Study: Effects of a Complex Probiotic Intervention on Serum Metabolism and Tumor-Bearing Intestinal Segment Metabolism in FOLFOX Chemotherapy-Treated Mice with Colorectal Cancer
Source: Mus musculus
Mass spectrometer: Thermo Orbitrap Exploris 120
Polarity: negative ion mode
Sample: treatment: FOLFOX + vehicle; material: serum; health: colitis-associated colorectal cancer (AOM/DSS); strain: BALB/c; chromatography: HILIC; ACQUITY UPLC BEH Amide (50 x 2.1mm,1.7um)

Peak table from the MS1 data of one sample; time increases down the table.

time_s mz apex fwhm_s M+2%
181 271.106 1.9e6 3 -
181 253.092 1.4e6 4 -
181 244.058 8.4e5 4 -
181 528.277 6.7e5 3 -
181 313.113 6.0e5 5 -
181 217.022 3.9e5 5 -
181 140.035 3.8e5 5 -
181 198.074 3.5e5 7 -
181 303.077 3.5e5 3 -
181 177.040 2.9e5 5 -
181 244.082 2.6e5 5 -
181 223.081 2.6e5 3 -
181 116.068 1.9e5 6 -
181 189.066 1.8e5 7 -
181 200.032 1.7e5 3 -
181 75.008 1.5e5 20 -
181 184.061 1.2e5 5 -
181 170.045 1.2e5 5 -
181 234.097 1.0e5 4 -
181 235.120 9.7e4 5 -
181 207.050 9.5e4 5 -
181 743.863 9.0e4 3 -
181 159.029 8.9e4 5 -
181 237.061 7.4e4 5 -
181 137.024 7.4e4 9 -
181 134.047 6.4e4 8 -
181 154.061 6.1e4 6 -
181 103.956 5.9e4 8 -
181 263.096 5.4e4 4 -
181 645.890 4.7e4 3 -
182 312.024 3.8e5 3 -
182 210.088 3.6e5 3 -
182 412.955 2.2e5 5 -
182 218.021 2.2e5 3 -
182 337.053 2.1e5 4 -
182 221.984 1.6e5 5 -
182 221.154 9.8e4 7 -
182 465.968 9.7e4 3 -
182 262.048 7.8e4 3 -
182 242.006 7.1e4 3 -
